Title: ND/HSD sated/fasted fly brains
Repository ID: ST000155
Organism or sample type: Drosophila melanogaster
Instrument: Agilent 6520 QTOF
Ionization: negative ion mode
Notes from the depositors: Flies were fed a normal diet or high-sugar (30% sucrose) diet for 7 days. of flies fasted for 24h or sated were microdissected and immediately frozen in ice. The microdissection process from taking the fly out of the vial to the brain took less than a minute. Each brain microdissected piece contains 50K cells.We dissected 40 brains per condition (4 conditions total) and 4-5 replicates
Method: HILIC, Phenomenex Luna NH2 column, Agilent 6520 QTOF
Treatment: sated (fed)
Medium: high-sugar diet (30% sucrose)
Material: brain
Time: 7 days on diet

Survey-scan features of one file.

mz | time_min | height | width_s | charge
200.959 | 12.77 | 7.7e2 | 35 | -
640.774 | 12.77 | 6.7e2 | 14 | -
230.925 | 12.79 | 1.2e3 | 18 | -
440.870 | 12.79 | 1.2e3 | 19 | -
143.107 | 12.79 | 1.1e3 | 84 | -
238.959 | 12.79 | 1.1e3 | 12 | -
158.952 | 12.79 | 6.7e2 | 13 | -
298.923 | 12.79 | 6.4e2 | 8 | -
434.858 | 12.81 | 1.3e3 | 53 | -
326.909 | 12.81 | 6.9e2 | 40 | -
222.931 | 12.82 | 1.5e3 | 20 | -
288.899 | 12.82 | 8.0e2 | 15 | -
498.831 | 12.82 | 7.5e2 | 9 | -
416.895 | 12.82 | 6.9e2 | 13 | -
440.949 | 12.84 | 9.0e2 | 9 | -
185.021 | 12.86 | 1.5e3 | 12 | -
556.799 | 12.86 | 8.5e2 | 16 | -
464.902 | 12.86 | 7.7e2 | 13 | -
376.906 | 12.87 | 1.3e3 | 38 | -
402.996 | 12.87 | 6.8e2 | 18 | -
164.970 | 12.89 | 1.4e3 | 20 | -
99.006 | 12.89 | 1.0e3 | 62 | -
200.962 | 12.89 | 6.6e2 | 19 | -
176.928 | 12.91 | 1.1e3 | 29 | -
506.833 | 12.92 | 1.0e3 | 29 | -
178.979 | 12.92 | 8.5e2 | 18 | -
358.886 | 12.92 | 8.5e2 | 11 | -
257.047 | 12.92 | 7.7e2 | 23 | -
310.931 | 12.96 | 1.8e3 | 13 | -
612.787 | 12.96 | 7.4e2 | 19 | -
246.898 | 12.97 | 1.8e3 | 41 | -
384.951 | 12.97 | 1.0e3 | 16 | -
512.827 | 12.97 | 8.3e2 | 13 | -
94.981 | 12.99 | 2.0e3 | 65 | -
368.887 | 12.99 | 1.0e3 | 11 | -
238.957 | 12.99 | 1.0e3 | 18 | -
456.836 | 12.99 | 9.2e2 | 45 | -
217.005 | 13.01 | 7.0e2 | 33 | -
174.953 | 13.02 | 8.3e2 | 20 | -
298.923 | 13.02 | 6.6e2 | 8 | -
840.689 | 13.02 | 6.3e2 | 10 | -
416.841 | 13.04 | 1.2e3 | 36 | -
336.958 | 13.04 | 8.6e2 | 39 | -
428.847 | 13.04 | 6.6e2 | 27 | -
162.961 | 13.07 | 7.6e2 | 68 | -
968.002 | 13.07 | 6.4e2 | 11 | -
134.973 | 13.09 | 1.3e3 | 104 | -
158.950 | 13.09 | 9.6e2 | 28 | -
220.944 | 13.09 | 7.3e2 | 27 | -
178.983 | 13.11 | 7.5e2 | 15 | -
187.072 | 13.11 | 7.5e2 | 16 | -
217.002 | 13.11 | 7.0e2 | 9 | -
155.064 | 13.11 | 6.7e2 | 38 | -
124.964 | 13.12 | 8.1e2 | 12 | -
326.904 | 13.14 | 7.3e2 | 16 | -
227.200 | 13.14 | 7.2e2 | 28 | -
350.869 | 13.16 | 1.7e3 | 53 | -
336.904 | 13.16 | 1.1e3 | 27 | -
121.029 | 13.16 | 8.3e2 | 4 | -
216.922 | 13.16 | 7.8e2 | 34 | -
320.902 | 13.16 | 7.1e2 | 5 | -
180.941 | 13.17 | 1.0e3 | 4 | -
288.896 | 13.17 | 6.8e2 | 13 | -
156.954 | 13.19 | 2.1e3 | 48 | -
310.879 | 13.19 | 1.9e3 | 30 | -
156.985 | 13.19 | 1.1e3 | 46 | -
1000.922 | 13.19 | 9.7e2 | 38 | -
358.945 | 13.19 | 9.6e2 | 7 | -
387.028 | 13.19 | 8.3e2 | 10 | -
426.955 | 13.19 | 6.9e2 | 7 | -
177.984 | 13.21 | 1.2e3 | 16 | -
366.843 | 13.21 | 8.0e2 | 32 | -
164.969 | 13.22 | 1.2e3 | 8 | -
310.928 | 13.22 | 1.2e3 | 14 | -
967.990 | 13.24 | 7.7e2 | 5 | -
292.901 | 13.26 | 8.2e2 | 17 | -
562.792 | 13.27 | 6.4e2 | 11 | -
1030.012 | 13.29 | 1.1e3 | 32 | -
257.046 | 13.31 | 7.8e2 | 9 | -
258.925 | 13.32 | 8.7e2 | 5 | -
280.969 | 13.34 | 8.4e2 | 23 | -
210.916 | 13.34 | 6.8e2 | 5 | -
214.937 | 13.36 | 9.7e2 | 9 | -
358.939 | 13.36 | 7.6e2 | 16 | -
164.972 | 13.37 | 8.8e2 | 7 | -
286.909 | 13.39 | 1.3e3 | 10 | -
400.870 | 13.41 | 9.6e2 | 9 | -
164.968 | 13.44 | 1.1e3 | 23 | -
302.946 | 13.44 | 6.4e2 | 22 | -
134.971 | 13.46 | 1.1e3 | 7 | -
258.922 | 13.47 | 1.0e3 | 40 | -
451.088 | 13.47 | 8.9e2 | 25 | -
416.843 | 13.49 | 1.0e3 | 13 | -
176.928 | 13.51 | 1.4e3 | 78 | -
180.941 | 13.52 | 7.8e2 | 12 | -
984.001 | 13.52 | 6.6e2 | 38 | -
227.200 | 13.54 | 8.3e2 | 43 | -
255.105 | 13.54 | 6.6e2 | 20 | -
230.924 | 13.56 | 9.2e2 | 15 | -
115.076 | 13.56 | 6.7e2 | 72 | -
178.980 | 13.56 | 6.4e2 | 18 | -
276.941 | 13.62 | 1.6e3 | 28 | -
222.928 | 13.62 | 8.9e2 | 20 | -
247.044 | 13.62 | 8.1e2 | 12 | -
98.952 | 13.64 | 1.7e3 | 99 | -
228.928 | 13.64 | 1.5e3 | 5 | -
124.963 | 13.64 | 9.0e2 | 45 | -
352.866 | 13.69 | 9.0e2 | 18 | -
451.092 | 13.71 | 9.4e2 | 24 | -
177.984 | 13.71 | 7.5e2 | 21 | -
204.967 | 13.72 | 1.2e3 | 25 | -
328.985 | 13.76 | 6.6e2 | 11 | -
138.943 | 13.77 | 1.9e3 | 107 | -
156.987 | 13.77 | 1.3e3 | 15 | -
228.931 | 13.77 | 1.3e3 | 22 | -
302.147 | 13.77 | 1.3e3 | 21 | -
244.906 | 13.77 | 1.2e3 | 73 | -
336.904 | 13.77 | 9.0e2 | 18 | -
286.968 | 13.77 | 8.0e2 | 14 | -
220.889 | 13.79 | 7.0e2 | 21 | -
255.105 | 13.81 | 1.1e3 | 9 | -
121.030 | 13.81 | 8.0e2 | 17 | -
238.904 | 13.81 | 7.9e2 | 26 | -
176.044 | 13.82 | 1.1e3 | 38 | -
233.924 | 13.82 | 9.5e2 | 40 | -
244.903 | 13.84 | 8.8e2 | 13 | -
164.970 | 13.84 | 8.5e2 | 10 | -
199.171 | 13.84 | 6.4e2 | 6 | -
174.954 | 13.86 | 1.4e3 | 24 | -
255.231 | 13.86 | 1.2e3 | 7 | -
285.101 | 13.86 | 7.5e2 | 49 | -
216.924 | 13.89 | 1.1e3 | 11 | -
262.950 | 13.89 | 7.5e2 | 7 | -
180.945 | 13.89 | 7.5e2 | 6 | -
238.900 | 13.89 | 6.5e2 | 9 | -
310.892 | 13.91 | 1.1e3 | 10 | -
288.906 | 13.91 | 6.5e2 | 29 | -
691.973 | 13.92 | 6.7e2 | 18 | -
178.060 | 13.94 | 8.9e2 | 33 | -
174.105 | 13.96 | 8.9e2 | 25 | -
246.901 | 13.96 | 7.6e2 | 15 | -
214.926 | 13.97 | 9.1e2 | 11 | -
336.902 | 13.97 | 8.3e2 | 5 | -
247.042 | 13.97 | 8.2e2 | 12 | -
233.047 | 13.97 | 6.6e2 | 18 | -
994.009 | 13.99 | 1.1e3 | 14 | 1
1000.930 | 13.99 | 9.4e2 | 22 | -
214.930 | 14.01 | 9.5e2 | 7 | -
956.979 | 14.02 | 9.1e2 | 14 | -
192.904 | 14.02 | 7.3e2 | 8 | -
156.951 | 14.04 | 2.1e3 | 81 | -
310.887 | 14.04 | 1.1e3 | 17 | -
217.003 | 14.04 | 1.0e3 | 56 | -
246.980 | 14.04 | 9.3e2 | 20 | -
994.511 | 14.04 | 8.2e2 | 12 | -
993.005 | 14.06 | 1.2e3 | 15 | 2
211.059 | 14.09 | 7.0e2 | 28 | -
195.079 | 14.11 | 2.1e3 | 10 | -
285.098 | 14.11 | 6.6e2 | 35 | -
989.979 | 14.12 | 1.4e3 | 17 | 2
233.042 | 14.12 | 6.5e2 | 5 | -
1001.483 | 14.14 | 9.9e2 | 11 | -
991.480 | 14.16 | 8.5e2 | 9 | -
978.487 | 14.16 | 6.4e2 | 13 | -
220.888 | 14.17 | 7.4e2 | 22 | -
997.968 | 14.17 | 7.3e2 | 17 | 2
198.962 | 14.19 | 1.2e3 | 13 | -
178.058 | 14.19 | 6.8e2 | 25 | -
977.981 | 14.21 | 8.5e2 | 15 | 2
214.925 | 14.21 | 7.4e2 | 10 | -
158.951 | 14.21 | 6.8e2 | 12 | -
998.973 | 14.21 | 6.5e2 | 13 | 2
975.968 | 14.22 | 1.2e3 | 5 | -
247.043 | 14.22 | 8.8e2 | 20 | -
192.957 | 14.22 | 7.7e2 | 26 | -
983.981 | 14.22 | 6.9e2 | 13 | -
217.006 | 14.27 | 8.7e2 | 10 | -
966.478 | 14.29 | 2.0e3 | 12 | -
975.957 | 14.29 | 1.4e3 | 9 | 2
983.960 | 14.31 | 1.2e3 | 7 | -
238.900 | 14.31 | 7.1e2 | 28 | -
292.894 | 14.32 | 1.6e3 | 13 | -
171.138 | 14.32 | 1.0e3 | 126 | -
995.995 | 14.32 | 9.8e2 | 8 | -
986.965 | 14.32 | 9.3e2 | 12 | 2
963.956 | 14.32 | 7.8e2 | 11 | 2
984.446 | 14.32 | 7.5e2 | 10 | -
314.922 | 14.32 | 6.3e2 | 11 | -
140.939 | 14.34 | 7.5e2 | 32 | -
310.892 | 14.36 | 1.1e3 | 19 | -
294.901 | 14.36 | 8.4e2 | 8 | -
233.922 | 14.37 | 1.2e3 | 14 | -
230.917 | 14.37 | 9.1e2 | 20 | -
211.062 | 14.37 | 7.4e2 | 26 | -
974.473 | 14.37 | 7.2e2 | 10 | -
984.953 | 14.37 | 7.1e2 | 18 | 1
270.936 | 14.39 | 7.9e2 | 10 | -
210.918 | 14.41 | 1.4e3 | 13 | -
283.264 | 14.41 | 1.1e3 | 97 | -
198.966 | 14.41 | 1.0e3 | 10 | -
